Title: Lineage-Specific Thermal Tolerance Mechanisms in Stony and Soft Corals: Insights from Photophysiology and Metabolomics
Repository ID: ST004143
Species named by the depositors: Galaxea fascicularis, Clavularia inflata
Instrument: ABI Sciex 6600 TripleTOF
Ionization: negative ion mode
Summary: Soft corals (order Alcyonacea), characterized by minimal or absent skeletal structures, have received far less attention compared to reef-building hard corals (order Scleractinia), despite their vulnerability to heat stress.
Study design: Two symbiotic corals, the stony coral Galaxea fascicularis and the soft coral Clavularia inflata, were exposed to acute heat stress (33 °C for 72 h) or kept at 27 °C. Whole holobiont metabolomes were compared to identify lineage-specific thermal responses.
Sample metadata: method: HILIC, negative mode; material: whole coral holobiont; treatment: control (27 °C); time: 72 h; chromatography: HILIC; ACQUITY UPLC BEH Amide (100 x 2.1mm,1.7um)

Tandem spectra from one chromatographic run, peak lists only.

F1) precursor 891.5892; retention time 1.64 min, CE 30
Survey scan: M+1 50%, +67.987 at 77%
{"ms2": [[864.580,999],[891.588,108],[776.549,80]]}

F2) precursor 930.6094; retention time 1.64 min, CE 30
{"ms2": [[856.549,999],[856.587,651],[750.538,609],[327.238,416],[674.347,330],[653.318,284],[397.118,253],[673.335,247],[750.573,217],[275.201,132]]}

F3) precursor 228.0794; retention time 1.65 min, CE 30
{"ms2": [[71.012,999],[66.008,771],[41.998,615],[136.040,277]]}

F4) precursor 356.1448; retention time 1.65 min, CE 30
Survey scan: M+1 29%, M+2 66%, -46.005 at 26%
{"ms2": [[134.050,999],[123.095,817],[59.015,234],[156.060,63],[86.992,47]]}

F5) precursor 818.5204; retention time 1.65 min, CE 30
{"ms2": [[782.615,999],[784.565,614],[808.628,570],[744.553,154],[808.656,142],[744.530,68],[784.526,53],[744.575,51],[818.513,36]]}

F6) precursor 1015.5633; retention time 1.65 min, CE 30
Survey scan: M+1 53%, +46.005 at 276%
{"ms2": [[699.360,999],[397.131,303],[955.555,302],[301.219,190],[653.317,154],[955.520,142],[415.141,140],[681.363,90],[955.597,62],[910.599,52]]}

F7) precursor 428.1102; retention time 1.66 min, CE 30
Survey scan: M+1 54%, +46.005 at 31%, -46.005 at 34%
{"ms2": [[132.007,999],[246.074,545],[61.989,308],[187.070,119]]}

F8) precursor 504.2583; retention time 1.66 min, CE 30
{"ms2": [[477.315,999],[422.268,304],[421.261,260],[333.201,257],[504.253,126],[311.296,124],[403.263,113],[477.350,92],[254.086,90],[196.032,79]]}

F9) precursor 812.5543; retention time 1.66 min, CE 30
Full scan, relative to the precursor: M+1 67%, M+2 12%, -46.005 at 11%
{"ms2": [[812.554,999],[785.539,148],[752.545,66],[738.517,19],[735.546,19],[699.496,18],[707.478,12],[119.035,10],[785.568,10],[752.570,9]]}

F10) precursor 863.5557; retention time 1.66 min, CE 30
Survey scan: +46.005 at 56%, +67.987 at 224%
{"ms2": [[836.543,999],[863.547,113],[748.506,61],[780.596,60]]}

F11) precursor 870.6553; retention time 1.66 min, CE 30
{"ms2": [[810.647,999],[707.502,118],[708.512,88],[766.578,65],[796.593,42],[766.550,34],[751.558,33]]}

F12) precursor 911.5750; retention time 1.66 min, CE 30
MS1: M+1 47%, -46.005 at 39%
{"ms2": [[722.513,999],[722.477,49],[753.568,45],[303.234,43],[399.142,41]]}
